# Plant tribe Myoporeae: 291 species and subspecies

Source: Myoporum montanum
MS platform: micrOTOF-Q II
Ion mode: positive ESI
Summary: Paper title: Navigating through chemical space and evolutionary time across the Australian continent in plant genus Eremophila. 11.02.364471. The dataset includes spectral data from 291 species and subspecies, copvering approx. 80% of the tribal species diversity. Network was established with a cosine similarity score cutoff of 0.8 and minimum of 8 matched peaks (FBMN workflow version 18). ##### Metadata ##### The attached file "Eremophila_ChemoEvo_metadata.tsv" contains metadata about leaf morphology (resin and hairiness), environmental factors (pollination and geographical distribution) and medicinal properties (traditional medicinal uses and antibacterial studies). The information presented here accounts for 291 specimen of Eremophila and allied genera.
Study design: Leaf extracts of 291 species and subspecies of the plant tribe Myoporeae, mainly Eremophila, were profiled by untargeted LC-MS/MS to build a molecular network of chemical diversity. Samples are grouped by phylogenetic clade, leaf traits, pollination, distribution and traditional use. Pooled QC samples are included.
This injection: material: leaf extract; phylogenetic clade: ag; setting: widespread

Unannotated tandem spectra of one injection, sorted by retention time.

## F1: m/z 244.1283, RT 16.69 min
mz 79.053 intens 448; mz 81.070 intens 282; mz 91.051 intens 300; mz 105.063 intens 377; mz 106.066 intens 847; mz 107.082 intens 578; mz 108.081 intens 1163; mz 120.082 intens 300; mz 121.103 intens 1072; mz 122.104 intens 268; mz 131.086 intens 1139; mz 132.085 intens 324; mz 133.090 intens 1746; mz 146.094 intens 850; mz 148.111 intens 10000; mz 149.118 intens 818; mz 166.123 intens 1971; mz 201.072 intens 374

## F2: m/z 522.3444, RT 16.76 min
mz 81.071 intens 867; mz 85.066 intens 627; mz 104.106 intens 6343; mz 137.129 intens 690; mz 165.126 intens 1274; mz 166.060 intens 700; mz 184.074 intens 10000; mz 185.075 intens 616; mz 231.135 intens 700; mz 311.254 intens 606; mz 367.215 intens 710; mz 395.213 intens 659; mz 423.274 intens 784; mz 451.286 intens 920; mz 469.304 intens 1076; mz 470.303 intens 888; mz 487.311 intens 1295; mz 522.352 intens 3135

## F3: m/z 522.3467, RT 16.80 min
mz 85.062 intens 504; mz 104.106 intens 7456; mz 105.105 intens 538; mz 123.104 intens 427; mz 137.131 intens 478; mz 149.138 intens 529; mz 165.127 intens 666; mz 184.074 intens 10000; mz 253.271 intens 444; mz 265.192 intens 547; mz 321.161 intens 461; mz 339.271 intens 478; mz 367.226 intens 504; mz 387.275 intens 512; mz 469.292 intens 1340; mz 487.295 intens 1469; mz 488.316 intens 811; mz 504.370 intens 529

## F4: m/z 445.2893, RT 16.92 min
mz 85.063 intens 1669; mz 119.103 intens 509; mz 127.111 intens 1268; mz 136.118 intens 500; mz 137.134 intens 670; mz 138.141 intens 580; mz 149.132 intens 529; mz 165.127 intens 689; mz 204.139 intens 519; mz 207.058 intens 580; mz 223.141 intens 490; mz 263.174 intens 529; mz 305.177 intens 1119; mz 327.190 intens 589; mz 345.215 intens 1289; mz 346.194 intens 569; mz 427.299 intens 640; mz 445.295 intens 10000

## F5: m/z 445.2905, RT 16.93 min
mz 85.063 intens 1316; mz 95.089 intens 384; mz 127.114 intens 946; mz 135.082 intens 370; mz 137.130 intens 1198; mz 193.195 intens 406; mz 263.169 intens 429; mz 288.169 intens 362; mz 305.177 intens 732; mz 319.186 intens 443; mz 343.253 intens 569; mz 345.204 intens 2047; mz 346.214 intens 665; mz 443.273 intens 451; mz 445.297 intens 10000

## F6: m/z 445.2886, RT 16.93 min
mz 57.069 intens 381; mz 85.066 intens 920; mz 95.084 intens 374; mz 137.133 intens 927; mz 163.077 intens 346; mz 165.130 intens 498; mz 183.097 intens 367; mz 301.164 intens 339; mz 305.180 intens 983; mz 319.184 intens 374; mz 344.283 intens 367; mz 345.211 intens 1439; mz 427.520 intens 388; mz 428.330 intens 443; mz 429.286 intens 429; mz 445.293 intens 10000

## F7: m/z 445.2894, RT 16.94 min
mz 81.073 intens 5033; mz 85.063 intens 4847; mz 127.108 intens 3252; mz 127.129 intens 5525; mz 137.130 intens 7057; mz 247.151 intens 3315; mz 290.132 intens 3069; mz 291.194 intens 3006; mz 301.191 intens 3069; mz 305.171 intens 9021; mz 345.210 intens 7489; mz 345.234 intens 10000; mz 347.219 intens 3375; mz 361.258 intens 3621

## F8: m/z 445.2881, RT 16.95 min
mz 81.068 intens 342; mz 85.063 intens 1122; mz 127.114 intens 493; mz 135.131 intens 376; mz 137.133 intens 711; mz 141.150 intens 342; mz 305.184 intens 698; mz 308.210 intens 376; mz 345.209 intens 2983; mz 445.292 intens 10000

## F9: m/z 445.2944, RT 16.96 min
mz 81.068 intens 850; mz 85.064 intens 1301; mz 95.093 intens 602; mz 137.133 intens 1043; mz 169.128 intens 548; mz 187.152 intens 581; mz 313.223 intens 624; mz 345.202 intens 667; mz 345.283 intens 581; mz 445.295 intens 10000

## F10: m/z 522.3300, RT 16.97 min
mz 81.069 intens 423; mz 104.106 intens 7432; mz 105.106 intens 680; mz 137.137 intens 1005; mz 165.125 intens 665; mz 166.131 intens 431; mz 177.201 intens 431; mz 183.140 intens 498; mz 184.072 intens 10000; mz 185.083 intens 597; mz 253.219 intens 408; mz 271.173 intens 423; mz 449.305 intens 415; mz 469.283 intens 778; mz 470.301 intens 415; mz 487.306 intens 687; mz 487.355 intens 793; mz 504.331 intens 544

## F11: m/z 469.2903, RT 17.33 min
mz 81.069 intens 1459; mz 83.086 intens 1654; mz 85.064 intens 4707; mz 137.132 intens 2319; mz 175.003 intens 2362; mz 211.074 intens 2852; mz 229.086 intens 3291; mz 239.070 intens 5122; mz 265.158 intens 3979; mz 293.155 intens 8931; mz 294.153 intens 1556; mz 295.132 intens 7534; mz 296.135 intens 1477; mz 313.142 intens 10000; mz 314.146 intens 3804; mz 331.155 intens 5610; mz 331.199 intens 1648; mz 349.214 intens 4268

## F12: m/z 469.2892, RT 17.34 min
mz 85.064 intens 4407; mz 137.131 intens 1506; mz 169.120 intens 1150; mz 175.001 intens 2290; mz 211.074 intens 3333; mz 229.085 intens 4055; mz 239.070 intens 6421; mz 257.079 intens 1279; mz 265.162 intens 3423; mz 293.156 intens 7827; mz 294.157 intens 1105; mz 295.134 intens 5288; mz 296.136 intens 1779; mz 313.143 intens 10000; mz 314.146 intens 1823; mz 331.154 intens 5142; mz 349.216 intens 4250; mz 377.214 intens 1320

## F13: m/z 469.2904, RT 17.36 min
mz 81.070 intens 1228; mz 85.065 intens 3071; mz 169.120 intens 1023; mz 175.002 intens 1735; mz 211.076 intens 2151; mz 229.085 intens 2217; mz 239.069 intens 3491; mz 257.083 intens 1160; mz 265.158 intens 3218; mz 293.153 intens 6128; mz 294.156 intens 1240; mz 295.131 intens 4927; mz 296.137 intens 970; mz 313.142 intens 10000; mz 314.145 intens 1215; mz 331.153 intens 4434; mz 332.158 intens 1225; mz 349.215 intens 3201

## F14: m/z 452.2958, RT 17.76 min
mz 85.065 intens 2119; mz 141.128 intens 3591; mz 142.134 intens 574; mz 147.082 intens 1198; mz 169.122 intens 10000; mz 169.220 intens 421; mz 170.126 intens 1472; mz 175.125 intens 453; mz 203.147 intens 639; mz 249.147 intens 3147; mz 250.150 intens 712; mz 251.158 intens 574; mz 335.198 intens 445

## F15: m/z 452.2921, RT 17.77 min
mz 85.065 intens 1683; mz 95.014 intens 269; mz 113.066 intens 376; mz 127.075 intens 390; mz 141.126 intens 4819; mz 142.130 intens 354; mz 147.078 intens 1263; mz 151.106 intens 282; mz 165.089 intens 394; mz 169.122 intens 10000; mz 170.125 intens 1791; mz 203.148 intens 224; mz 249.148 intens 5283; mz 250.149 intens 1259

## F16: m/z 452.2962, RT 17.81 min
mz 69.034 intens 263; mz 81.069 intens 227; mz 85.063 intens 1919; mz 113.062 intens 299; mz 141.127 intens 5190; mz 142.131 intens 449; mz 147.080 intens 1304; mz 148.083 intens 230; mz 165.091 intens 288; mz 169.122 intens 10000; mz 170.123 intens 1245; mz 203.142 intens 271; mz 249.151 intens 3623; mz 250.151 intens 811

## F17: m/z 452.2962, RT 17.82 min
mz 69.033 intens 236; mz 85.067 intens 1539; mz 95.012 intens 398; mz 113.062 intens 603; mz 119.082 intens 227; mz 141.127 intens 6230; mz 142.131 intens 401; mz 147.079 intens 1381; mz 148.093 intens 345; mz 165.091 intens 404; mz 169.122 intens 10000; mz 170.126 intens 1290; mz 203.142 intens 410; mz 221.147 intens 246; mz 231.145 intens 239; mz 249.148 intens 3633; mz 250.149 intens 771

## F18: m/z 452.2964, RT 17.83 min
mz 69.032 intens 266; mz 69.065 intens 236; mz 85.064 intens 1362; mz 86.062 intens 215; mz 113.059 intens 238; mz 141.129 intens 3669; mz 142.131 intens 392; mz 147.079 intens 988; mz 169.122 intens 10000; mz 170.125 intens 858; mz 171.127 intens 241; mz 221.153 intens 210; mz 249.150 intens 3813; mz 250.153 intens 946

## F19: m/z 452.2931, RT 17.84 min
mz 69.035 intens 459; mz 85.065 intens 1847; mz 95.009 intens 315; mz 119.085 intens 270; mz 141.128 intens 3503; mz 142.133 intens 466; mz 147.080 intens 1083; mz 165.088 intens 319; mz 169.122 intens 10000; mz 170.124 intens 1188; mz 221.154 intens 263; mz 249.150 intens 3416; mz 250.150 intens 557

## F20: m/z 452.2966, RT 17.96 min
mz 85.065 intens 1088; mz 95.012 intens 306; mz 113.058 intens 369; mz 141.129 intens 3645; mz 142.128 intens 602; mz 147.080 intens 549; mz 165.094 intens 248; mz 169.123 intens 10000; mz 170.127 intens 904; mz 189.167 intens 258; mz 203.146 intens 296; mz 249.148 intens 4888; mz 250.151 intens 972; mz 311.160 intens 253

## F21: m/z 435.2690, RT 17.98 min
mz 69.031 intens 479; mz 85.062 intens 2246; mz 95.010 intens 918; mz 127.078 intens 547; mz 139.068 intens 488; mz 141.128 intens 5928; mz 142.130 intens 859; mz 147.077 intens 928; mz 165.088 intens 576; mz 169.123 intens 10000; mz 170.128 intens 801; mz 249.150 intens 4570; mz 250.146 intens 947

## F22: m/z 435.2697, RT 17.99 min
mz 85.063 intens 2404; mz 95.016 intens 1166; mz 97.098 intens 588; mz 107.094 intens 791; mz 113.061 intens 781; mz 139.115 intens 609; mz 141.127 intens 7554; mz 142.131 intens 720; mz 147.080 intens 791; mz 165.097 intens 497; mz 169.122 intens 10000; mz 170.126 intens 883; mz 171.125 intens 497; mz 203.141 intens 568; mz 249.149 intens 4736; mz 250.148 intens 933

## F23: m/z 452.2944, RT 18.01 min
mz 85.065 intens 1516; mz 95.013 intens 268; mz 109.098 intens 221; mz 127.077 intens 264; mz 139.106 intens 337; mz 141.127 intens 3713; mz 142.125 intens 326; mz 153.137 intens 206; mz 165.090 intens 481; mz 169.122 intens 10000; mz 169.218 intens 213; mz 170.126 intens 1180; mz 249.146 intens 4104; mz 250.160 intens 927

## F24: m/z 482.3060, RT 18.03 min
mz 81.068 intens 2183; mz 85.065 intens 1487; mz 95.087 intens 630; mz 107.086 intens 997; mz 109.099 intens 1025; mz 125.069 intens 517; mz 137.133 intens 10000; mz 138.137 intens 2295; mz 147.118 intens 1401; mz 163.090 intens 612; mz 165.127 intens 4573; mz 166.133 intens 1082; mz 181.088 intens 499; mz 183.138 intens 6914; mz 184.138 intens 1044; mz 224.136 intens 555; mz 255.067 intens 508; mz 463.272 intens 536

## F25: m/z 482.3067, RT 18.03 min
mz 81.068 intens 2404; mz 85.068 intens 1008; mz 95.086 intens 693; mz 107.086 intens 1494; mz 109.100 intens 999; mz 123.123 intens 495; mz 137.133 intens 10000; mz 138.135 intens 1692; mz 147.113 intens 720; mz 163.076 intens 1387; mz 165.126 intens 6797; mz 166.131 intens 1170; mz 181.081 intens 567; mz 183.138 intens 3555; mz 184.162 intens 783; mz 209.079 intens 558; mz 247.143 intens 783; mz 325.194 intens 567

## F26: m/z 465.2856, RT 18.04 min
mz 81.071 intens 752; mz 95.086 intens 1504; mz 107.085 intens 670; mz 109.100 intens 793; mz 137.131 intens 10000; mz 147.122 intens 562; mz 165.127 intens 1826; mz 165.156 intens 835; mz 166.061 intens 405; mz 181.118 intens 446; mz 183.135 intens 1149; mz 245.142 intens 430; mz 266.177 intens 554; mz 292.049 intens 479

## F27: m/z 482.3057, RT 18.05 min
mz 81.068 intens 1606; mz 85.064 intens 806; mz 95.091 intens 385; mz 107.083 intens 378; mz 109.103 intens 435; mz 137.132 intens 10000; mz 138.132 intens 989; mz 147.114 intens 1134; mz 163.075 intens 939; mz 165.050 intens 435; mz 165.127 intens 4077; mz 166.123 intens 517; mz 183.139 intens 4026; mz 184.142 intens 863; mz 201.050 intens 385; mz 209.078 intens 1065; mz 210.076 intens 441; mz 265.132 intens 391

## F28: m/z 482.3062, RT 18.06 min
mz 81.070 intens 1957; mz 85.063 intens 1285; mz 95.085 intens 1039; mz 107.085 intens 950; mz 109.101 intens 754; mz 127.113 intens 747; mz 135.083 intens 469; mz 137.133 intens 10000; mz 138.140 intens 1501; mz 141.131 intens 798; mz 147.120 intens 868; mz 163.074 intens 538; mz 165.127 intens 3862; mz 181.081 intens 735; mz 183.137 intens 3401; mz 184.138 intens 804; mz 209.083 intens 614; mz 265.154 intens 526

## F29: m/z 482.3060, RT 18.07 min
mz 81.069 intens 2324; mz 85.064 intens 723; mz 95.091 intens 625; mz 107.088 intens 681; mz 109.103 intens 674; mz 135.084 intens 478; mz 137.132 intens 10000; mz 138.135 intens 1004; mz 147.116 intens 997; mz 163.072 intens 779; mz 165.128 intens 5479; mz 166.128 intens 569; mz 181.088 intens 906; mz 183.137 intens 4150; mz 184.138 intens 435; mz 191.070 intens 562; mz 209.082 intens 983; mz 265.139 intens 506

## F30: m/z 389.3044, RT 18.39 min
mz 69.032 intens 748; mz 85.065 intens 3013; mz 93.067 intens 545; mz 113.062 intens 748; mz 141.127 intens 10000; mz 142.130 intens 854; mz 169.122 intens 7319; mz 187.154 intens 609; mz 249.248 intens 801

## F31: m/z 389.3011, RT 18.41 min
mz 69.035 intens 484; mz 81.071 intens 484; mz 85.065 intens 2191; mz 113.061 intens 465; mz 123.082 intens 465; mz 127.110 intens 1167; mz 141.128 intens 10000; mz 142.133 intens 778; mz 169.120 intens 7920; mz 170.128 intens 645

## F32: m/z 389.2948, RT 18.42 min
mz 69.033 intens 1407; mz 85.066 intens 1971; mz 113.057 intens 802; mz 127.072 intens 597; mz 127.110 intens 614; mz 141.127 intens 10000; mz 142.131 intens 742; mz 169.121 intens 7798; mz 170.127 intens 614; mz 205.153 intens 537

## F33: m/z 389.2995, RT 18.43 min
mz 69.034 intens 878; mz 85.063 intens 1541; mz 109.105 intens 385; mz 123.077 intens 313; mz 127.114 intens 536; mz 141.126 intens 10000; mz 142.129 intens 608; mz 169.123 intens 4680; mz 170.124 intens 1444; mz 171.134 intens 367; mz 187.147 intens 325; mz 201.165 intens 295

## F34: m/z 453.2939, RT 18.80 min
mz 81.072 intens 567; mz 85.066 intens 4253; mz 165.132 intens 606; mz 195.082 intens 2142; mz 197.057 intens 1764; mz 203.179 intens 2056; mz 204.181 intens 543; mz 213.091 intens 2465; mz 223.118 intens 583; mz 249.156 intens 583; mz 277.151 intens 685; mz 279.141 intens 693; mz 297.151 intens 1826; mz 315.148 intens 638; mz 335.196 intens 2024; mz 353.210 intens 10000; mz 354.211 intens 1851; mz 355.304 intens 567

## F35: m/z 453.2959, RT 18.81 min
mz 85.064 intens 6934; mz 137.129 intens 956; mz 155.048 intens 693; mz 195.080 intens 2749; mz 197.057 intens 781; mz 203.179 intens 1602; mz 204.074 intens 662; mz 213.091 intens 1617; mz 247.133 intens 677; mz 251.153 intens 717; mz 267.229 intens 717; mz 297.155 intens 2534; mz 298.156 intens 924; mz 335.208 intens 4065; mz 336.213 intens 1163; mz 351.226 intens 685; mz 353.214 intens 10000; mz 354.216 intens 2852

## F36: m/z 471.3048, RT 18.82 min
mz 85.064 intens 5698; mz 195.078 intens 1343; mz 213.092 intens 2156; mz 241.085 intens 910; mz 249.165 intens 1007; mz 267.170 intens 2605; mz 277.169 intens 1917; mz 279.138 intens 875; mz 297.149 intens 10000; mz 298.148 intens 3313; mz 315.152 intens 3040; mz 316.166 intens 1431; mz 333.171 intens 3047; mz 333.218 intens 1881; mz 334.169 intens 1246; mz 351.225 intens 3984; mz 352.233 intens 1493; mz 353.216 intens 1652

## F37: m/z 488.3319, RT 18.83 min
mz 85.064 intens 9775; mz 137.134 intens 1223; mz 213.088 intens 2231; mz 267.174 intens 1820; mz 277.157 intens 1713; mz 297.147 intens 10000; mz 298.149 intens 1605; mz 315.157 intens 3110; mz 315.197 intens 2231; mz 333.172 intens 4001; mz 333.217 intens 4275; mz 335.194 intens 1458; mz 351.229 intens 6084; mz 351.287 intens 1722; mz 352.227 intens 2045; mz 353.218 intens 2925; mz 435.291 intens 1262; mz 453.305 intens 1898

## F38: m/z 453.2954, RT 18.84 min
mz 85.064 intens 5498; mz 137.137 intens 1313; mz 171.044 intens 1157; mz 195.082 intens 2137; mz 197.059 intens 2235; mz 213.094 intens 1912; mz 214.099 intens 1098; mz 251.137 intens 1510; mz 267.175 intens 1333; mz 297.150 intens 5195; mz 298.156 intens 961; mz 315.167 intens 1824; mz 333.169 intens 1578; mz 333.206 intens 1814; mz 335.201 intens 2157; mz 351.224 intens 1108; mz 353.211 intens 10000; mz 354.213 intens 2961

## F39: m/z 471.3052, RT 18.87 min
mz 85.064 intens 5176; mz 147.114 intens 522; mz 195.078 intens 786; mz 213.091 intens 2419; mz 223.076 intens 620; mz 241.081 intens 693; mz 267.174 intens 2832; mz 268.178 intens 587; mz 277.160 intens 1327; mz 297.147 intens 10000; mz 298.148 intens 2026; mz 315.161 intens 2294; mz 316.157 intens 1013; mz 333.169 intens 3252; mz 333.213 intens 2000; mz 334.171 intens 726; mz 351.233 intens 3838; mz 352.233 intens 921

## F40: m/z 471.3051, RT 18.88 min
mz 85.065 intens 4697; mz 86.066 intens 518; mz 213.093 intens 2306; mz 241.085 intens 617; mz 267.173 intens 3137; mz 268.186 intens 566; mz 277.160 intens 1241; mz 297.147 intens 10000; mz 298.153 intens 1962; mz 299.157 intens 569; mz 315.159 intens 2324; mz 316.159 intens 894; mz 333.169 intens 3323; mz 333.213 intens 2585; mz 334.171 intens 971; mz 334.225 intens 784; mz 351.232 intens 3369; mz 352.233 intens 839

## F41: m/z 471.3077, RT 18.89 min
mz 85.065 intens 6167; mz 195.078 intens 797; mz 213.093 intens 2517; mz 241.088 intens 775; mz 267.175 intens 2411; mz 268.175 intens 724; mz 277.158 intens 1736; mz 297.150 intens 10000; mz 298.152 intens 2612; mz 315.158 intens 2023; mz 316.158 intens 678; mz 333.168 intens 3042; mz 333.219 intens 1715; mz 334.170 intens 950; mz 334.219 intens 588; mz 351.227 intens 3792; mz 352.246 intens 918; mz 369.246 intens 592

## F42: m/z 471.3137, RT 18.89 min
mz 85.065 intens 5078; mz 195.080 intens 718; mz 213.092 intens 1840; mz 231.101 intens 576; mz 241.084 intens 1022; mz 249.156 intens 755; mz 267.173 intens 2590; mz 277.156 intens 1907; mz 278.169 intens 517; mz 297.149 intens 10000; mz 298.149 intens 1757; mz 315.160 intens 2478; mz 316.156 intens 605; mz 333.167 intens 3208; mz 333.215 intens 3115; mz 334.169 intens 751; mz 351.232 intens 3650; mz 352.237 intens 1436

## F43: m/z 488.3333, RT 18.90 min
mz 85.063 intens 4961; mz 195.077 intens 1049; mz 213.090 intens 1799; mz 231.102 intens 771; mz 267.172 intens 2319; mz 268.184 intens 1042; mz 277.162 intens 999; mz 297.148 intens 10000; mz 298.148 intens 2520; mz 315.158 intens 3362; mz 333.168 intens 4731; mz 334.170 intens 1006; mz 351.230 intens 4790; mz 352.233 intens 2034; mz 353.222 intens 806; mz 369.233 intens 1128; mz 435.290 intens 1434; mz 453.302 intens 956

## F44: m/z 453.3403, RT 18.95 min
mz 81.072 intens 1172; mz 85.066 intens 1594; mz 95.083 intens 968; mz 95.119 intens 569; mz 109.102 intens 602; mz 119.085 intens 1392; mz 133.107 intens 952; mz 141.126 intens 618; mz 147.118 intens 3083; mz 149.152 intens 667; mz 161.133 intens 797; mz 201.162 intens 781; mz 203.178 intens 10000; mz 204.184 intens 2457; mz 335.233 intens 1245; mz 336.238 intens 968; mz 353.241 intens 1115; mz 435.360 intens 659

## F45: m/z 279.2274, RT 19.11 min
mz 65.039 intens 685; mz 67.054 intens 8730; mz 69.068 intens 1031; mz 81.070 intens 10000; mz 82.070 intens 743; mz 93.071 intens 1666; mz 95.086 intens 9561; mz 96.088 intens 619; mz 105.071 intens 908; mz 107.084 intens 536; mz 109.061 intens 660; mz 109.101 intens 3994; mz 121.101 intens 883; mz 123.116 intens 1873; mz 133.098 intens 479; mz 135.116 intens 536; mz 137.131 intens 1262; mz 149.096 intens 528

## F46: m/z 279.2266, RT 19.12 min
mz 67.054 intens 7373; mz 68.059 intens 495; mz 69.071 intens 567; mz 79.052 intens 691; mz 81.070 intens 10000; mz 82.071 intens 778; mz 93.070 intens 465; mz 95.085 intens 9258; mz 96.089 intens 829; mz 107.088 intens 756; mz 109.101 intens 6343; mz 111.089 intens 502; mz 123.115 intens 2167; mz 131.083 intens 524; mz 137.135 intens 931; mz 149.126 intens 436; mz 187.143 intens 458; mz 219.189 intens 516

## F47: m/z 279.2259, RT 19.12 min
mz 67.054 intens 8291; mz 68.057 intens 789; mz 69.069 intens 551; mz 79.054 intens 1139; mz 81.070 intens 10000; mz 82.069 intens 670; mz 93.068 intens 1423; mz 95.086 intens 8086; mz 96.088 intens 682; mz 107.085 intens 1257; mz 109.100 intens 3730; mz 110.102 intens 546; mz 121.100 intens 605; mz 123.117 intens 2319; mz 131.092 intens 540; mz 133.099 intens 789; mz 135.115 intens 534; mz 163.110 intens 516

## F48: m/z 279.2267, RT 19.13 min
mz 67.054 intens 7920; mz 69.068 intens 834; mz 79.055 intens 873; mz 81.069 intens 10000; mz 82.079 intens 464; mz 83.086 intens 657; mz 91.052 intens 528; mz 93.069 intens 1209; mz 95.086 intens 7295; mz 96.092 intens 370; mz 107.086 intens 602; mz 109.102 intens 4478; mz 110.103 intens 513; mz 123.118 intens 1565; mz 135.127 intens 760; mz 137.128 intens 538; mz 147.117 intens 380; mz 279.228 intens 518

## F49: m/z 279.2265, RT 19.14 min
mz 67.055 intens 7905; mz 68.056 intens 682; mz 69.069 intens 811; mz 79.053 intens 1327; mz 81.069 intens 10000; mz 82.071 intens 1353; mz 93.071 intens 580; mz 95.086 intens 8140; mz 96.090 intens 1030; mz 105.067 intens 502; mz 107.085 intens 1017; mz 109.103 intens 3953; mz 110.104 intens 747; mz 121.100 intens 1539; mz 123.115 intens 2131; mz 133.105 intens 631; mz 135.113 intens 689; mz 137.134 intens 573

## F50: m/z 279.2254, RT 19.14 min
mz 67.054 intens 9019; mz 68.057 intens 781; mz 69.069 intens 923; mz 79.053 intens 1841; mz 81.069 intens 10000; mz 82.072 intens 677; mz 83.084 intens 1305; mz 91.056 intens 639; mz 93.071 intens 704; mz 95.086 intens 6318; mz 96.088 intens 656; mz 107.086 intens 552; mz 109.102 intens 4265; mz 121.098 intens 792; mz 123.118 intens 1759; mz 135.113 intens 688; mz 145.095 intens 623; mz 149.131 intens 814

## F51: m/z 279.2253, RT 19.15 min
mz 67.054 intens 4460; mz 69.068 intens 505; mz 79.053 intens 573; mz 81.070 intens 10000; mz 82.073 intens 924; mz 83.085 intens 481; mz 93.068 intens 1041; mz 95.086 intens 6255; mz 105.067 intens 499; mz 107.087 intens 604; mz 109.101 intens 4646; mz 111.080 intens 487; mz 119.086 intens 745; mz 121.099 intens 493; mz 123.117 intens 1331; mz 135.119 intens 536; mz 137.138 intens 604; mz 145.099 intens 579

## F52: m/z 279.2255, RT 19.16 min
mz 67.054 intens 10000; mz 69.069 intens 939; mz 79.052 intens 1354; mz 81.069 intens 9409; mz 82.072 intens 1030; mz 83.047 intens 465; mz 83.083 intens 806; mz 91.060 intens 698; mz 93.069 intens 1246; mz 95.087 intens 6270; mz 97.067 intens 532; mz 107.086 intens 473; mz 109.073 intens 532; mz 109.101 intens 5557; mz 121.108 intens 590; mz 123.117 intens 2725; mz 149.127 intens 556; mz 173.139 intens 698

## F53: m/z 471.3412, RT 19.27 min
mz 85.064 intens 1162; mz 107.086 intens 759; mz 119.084 intens 1139; mz 121.104 intens 534; mz 135.120 intens 550; mz 141.129 intens 604; mz 147.079 intens 511; mz 147.118 intens 2563; mz 149.135 intens 705; mz 161.138 intens 635; mz 173.128 intens 527; mz 189.167 intens 984; mz 203.178 intens 10000; mz 204.181 intens 2021; mz 275.206 intens 511; mz 335.234 intens 906; mz 435.314 intens 1588; mz 436.335 intens 627

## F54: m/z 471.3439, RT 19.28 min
mz 81.070 intens 491; mz 85.065 intens 1046; mz 95.010 intens 579; mz 95.088 intens 812; mz 107.086 intens 829; mz 109.099 intens 523; mz 119.085 intens 1271; mz 133.099 intens 684; mz 147.118 intens 1158; mz 161.130 intens 475; mz 173.130 intens 595; mz 201.166 intens 1078; mz 203.180 intens 10000; mz 204.182 intens 1761; mz 205.187 intens 539; mz 221.186 intens 483; mz 335.247 intens 820; mz 435.326 intens 1658

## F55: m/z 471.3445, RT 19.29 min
mz 81.066 intens 508; mz 85.062 intens 1041; mz 93.068 intens 540; mz 95.085 intens 1054; mz 119.081 intens 418; mz 121.102 intens 386; mz 133.098 intens 848; mz 137.133 intens 456; mz 147.115 intens 1935; mz 201.159 intens 1215; mz 203.179 intens 10000; mz 204.185 intens 1606; mz 251.165 intens 488; mz 335.237 intens 996; mz 336.235 intens 475; mz 351.264 intens 630; mz 435.322 intens 1035; mz 436.329 intens 386

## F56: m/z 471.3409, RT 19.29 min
mz 83.084 intens 527; mz 85.064 intens 1860; mz 95.010 intens 701; mz 95.085 intens 1062; mz 109.101 intens 923; mz 119.084 intens 541; mz 129.079 intens 507; mz 147.117 intens 1569; mz 148.123 intens 493; mz 201.165 intens 527; mz 203.182 intens 10000; mz 204.179 intens 1173; mz 288.189 intens 500; mz 335.240 intens 944; mz 361.279 intens 430; mz 435.325 intens 1471; mz 436.333 intens 1020; mz 453.341 intens 881

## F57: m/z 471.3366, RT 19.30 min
mz 81.077 intens 549; mz 85.064 intens 1576; mz 95.089 intens 613; mz 105.070 intens 645; mz 119.085 intens 955; mz 121.096 intens 502; mz 133.126 intens 565; mz 134.121 intens 557; mz 147.117 intens 1458; mz 148.128 intens 446; mz 189.162 intens 772; mz 203.179 intens 10000; mz 204.187 intens 1704; mz 305.170 intens 462; mz 335.246 intens 557; mz 417.304 intens 526; mz 435.330 intens 1425; mz 436.339 intens 701

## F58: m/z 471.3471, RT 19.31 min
mz 85.067 intens 878; mz 95.085 intens 495; mz 105.070 intens 647; mz 109.102 intens 543; mz 133.099 intens 463; mz 147.116 intens 2013; mz 165.121 intens 511; mz 165.149 intens 479; mz 177.121 intens 527; mz 201.163 intens 703; mz 203.179 intens 10000; mz 204.181 intens 2627; mz 269.283 intens 503; mz 335.241 intens 942; mz 336.247 intens 775; mz 435.324 intens 687; mz 436.316 intens 567; mz 453.326 intens 1725

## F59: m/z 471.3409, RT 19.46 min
mz 67.053 intens 584; mz 81.068 intens 725; mz 85.066 intens 2510; mz 95.087 intens 876; mz 105.066 intens 671; mz 121.105 intens 584; mz 147.118 intens 1417; mz 165.156 intens 714; mz 203.181 intens 10000; mz 204.182 intens 2089; mz 241.169 intens 757; mz 295.191 intens 746; mz 351.254 intens 649; mz 379.266 intens 530; mz 419.325 intens 530; mz 435.340 intens 812; mz 453.333 intens 746

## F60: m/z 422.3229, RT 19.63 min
mz 83.051 intens 1152; mz 83.089 intens 417; mz 105.072 intens 477; mz 111.080 intens 417; mz 123.118 intens 1015; mz 137.136 intens 1197; mz 141.126 intens 3062; mz 142.131 intens 606; mz 159.112 intens 417; mz 169.122 intens 10000; mz 170.124 intens 1484; mz 187.132 intens 955; mz 191.175 intens 447; mz 201.164 intens 644; mz 205.024 intens 477; mz 205.127 intens 485; mz 219.174 intens 2871; mz 220.177 intens 485

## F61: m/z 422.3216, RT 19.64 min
mz 81.069 intens 541; mz 83.048 intens 1398; mz 85.065 intens 743; mz 111.078 intens 452; mz 123.116 intens 1228; mz 137.131 intens 2052; mz 138.137 intens 719; mz 141.129 intens 1704; mz 145.159 intens 452; mz 149.089 intens 533; mz 161.137 intens 969; mz 169.123 intens 10000; mz 170.129 intens 436; mz 175.172 intens 598; mz 187.133 intens 1082; mz 201.168 intens 881; mz 219.176 intens 3352; mz 220.176 intens 485

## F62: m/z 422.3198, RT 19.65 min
mz 81.068 intens 835; mz 83.050 intens 705; mz 109.099 intens 705; mz 111.078 intens 564; mz 123.117 intens 2050; mz 137.133 intens 3503; mz 138.141 intens 651; mz 141.129 intens 2571; mz 142.130 intens 651; mz 145.095 intens 792; mz 163.111 intens 564; mz 169.125 intens 10000; mz 170.127 intens 1356; mz 175.147 intens 2495; mz 187.130 intens 1117; mz 201.173 intens 835; mz 219.175 intens 3220; mz 220.181 intens 705

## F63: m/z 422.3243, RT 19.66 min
mz 81.069 intens 613; mz 83.048 intens 2054; mz 85.062 intens 790; mz 95.083 intens 994; mz 109.098 intens 967; mz 121.099 intens 530; mz 123.115 intens 1525; mz 137.132 intens 1608; mz 141.129 intens 2769; mz 147.130 intens 706; mz 161.128 intens 595; mz 169.123 intens 10000; mz 175.143 intens 725; mz 187.130 intens 1376; mz 188.130 intens 632; mz 201.165 intens 976; mz 219.175 intens 3467; mz 220.178 intens 892

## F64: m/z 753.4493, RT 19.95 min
mz 81.069 intens 1033; mz 109.104 intens 1238; mz 137.132 intens 10000; mz 138.134 intens 1008; mz 147.119 intens 1713; mz 165.128 intens 5942; mz 183.138 intens 6572; mz 397.168 intens 1688; mz 415.176 intens 1000; mz 433.294 intens 1000; mz 451.251 intens 1311; mz 517.279 intens 1131; mz 535.305 intens 1434; mz 536.298 intens 1074; mz 561.277 intens 942; mz 615.360 intens 869; mz 699.428 intens 1304; mz 700.452 intens 927

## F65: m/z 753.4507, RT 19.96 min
mz 81.069 intens 2184; mz 137.132 intens 10000; mz 138.133 intens 1017; mz 147.115 intens 1205; mz 165.127 intens 7969; mz 183.138 intens 6504; mz 184.142 intens 1416; mz 367.219 intens 1340; mz 397.162 intens 1385; mz 433.244 intens 1160; mz 451.265 intens 1024; mz 535.302 intens 2402; mz 536.311 intens 1085; mz 579.288 intens 1355; mz 615.373 intens 1777; mz 700.434 intens 1115; mz 717.435 intens 1144; mz 718.441 intens 1017

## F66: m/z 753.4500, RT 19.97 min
mz 81.070 intens 1993; mz 137.131 intens 10000; mz 138.135 intens 1555; mz 165.127 intens 7993; mz 183.137 intens 6675; mz 184.142 intens 1301; mz 397.154 intens 1124; mz 415.180 intens 1721; mz 433.232 intens 1686; mz 451.258 intens 1071; mz 451.295 intens 1331; mz 517.291 intens 899; mz 535.306 intens 2715; mz 536.300 intens 1071; mz 561.274 intens 875; mz 699.414 intens 1597; mz 717.439 intens 1112; mz 717.497 intens 1141

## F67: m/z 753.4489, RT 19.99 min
mz 81.070 intens 1799; mz 95.088 intens 1063; mz 137.132 intens 10000; mz 138.136 intens 1368; mz 147.118 intens 1188; mz 165.126 intens 6953; mz 166.128 intens 1467; mz 183.138 intens 8032; mz 397.165 intens 1534; mz 415.176 intens 1069; mz 433.237 intens 1288; mz 451.248 intens 1195; mz 535.309 intens 2191; mz 561.283 intens 1680; mz 615.374 intens 1348; mz 633.374 intens 1022; mz 699.415 intens 2896; mz 717.427 intens 1056

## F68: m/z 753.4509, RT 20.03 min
mz 81.071 intens 1350; mz 137.132 intens 10000; mz 147.116 intens 1686; mz 165.128 intens 7188; mz 183.138 intens 7651; mz 184.140 intens 1927; mz 397.161 intens 1573; mz 415.168 intens 1238; mz 433.255 intens 1927; mz 451.247 intens 1537; mz 517.282 intens 1043; mz 535.299 intens 2393; mz 561.268 intens 1052; mz 597.341 intens 1415; mz 615.369 intens 1033; mz 699.431 intens 1406; mz 700.466 intens 1201; mz 717.450 intens 2133

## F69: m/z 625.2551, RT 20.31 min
mz 203.186 intens 3597; mz 538.246 intens 10000; mz 539.271 intens 3813; mz 565.253 intens 7052

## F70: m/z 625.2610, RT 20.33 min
mz 521.260 intens 263; mz 538.241 intens 386; mz 539.230 intens 249; mz 565.256 intens 281; mz 566.230 intens 372; mz 581.282 intens 304; mz 625.261 intens 10000

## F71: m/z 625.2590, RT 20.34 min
mz 457.369 intens 241; mz 521.263 intens 202; mz 537.284 intens 271; mz 538.250 intens 527; mz 539.268 intens 267; mz 539.339 intens 298; mz 547.227 intens 191; mz 565.236 intens 936; mz 566.260 intens 283; mz 571.793 intens 206; mz 581.282 intens 435; mz 581.370 intens 306; mz 607.266 intens 283; mz 608.266 intens 283; mz 625.266 intens 10000

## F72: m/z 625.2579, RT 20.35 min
mz 313.325 intens 292; mz 493.311 intens 261; mz 537.319 intens 235; mz 538.251 intens 566; mz 538.353 intens 466; mz 539.258 intens 405; mz 551.138 intens 218; mz 565.285 intens 383; mz 566.254 intens 496; mz 567.242 intens 231; mz 581.280 intens 313; mz 581.351 intens 231; mz 607.249 intens 370; mz 623.437 intens 244; mz 623.513 intens 231; mz 625.264 intens 10000

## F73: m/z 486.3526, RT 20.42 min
mz 85.066 intens 2167; mz 109.099 intens 2241; mz 119.085 intens 1257; mz 123.113 intens 920; mz 127.115 intens 1099; mz 145.101 intens 1987; mz 147.079 intens 1300; mz 159.116 intens 930; mz 161.130 intens 1184; mz 199.144 intens 1257; mz 201.163 intens 10000; mz 202.171 intens 1131; mz 219.177 intens 4229; mz 233.147 intens 941; mz 349.272 intens 1131; mz 351.221 intens 867; mz 433.312 intens 994; mz 451.318 intens 1765

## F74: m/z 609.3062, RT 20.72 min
mz 531.234 intens 1779; mz 532.247 intens 700; mz 549.254 intens 661; mz 550.241 intens 507; mz 550.308 intens 591; mz 559.225 intens 1194; mz 591.259 intens 10000; mz 592.261 intens 4676; mz 593.264 intens 771
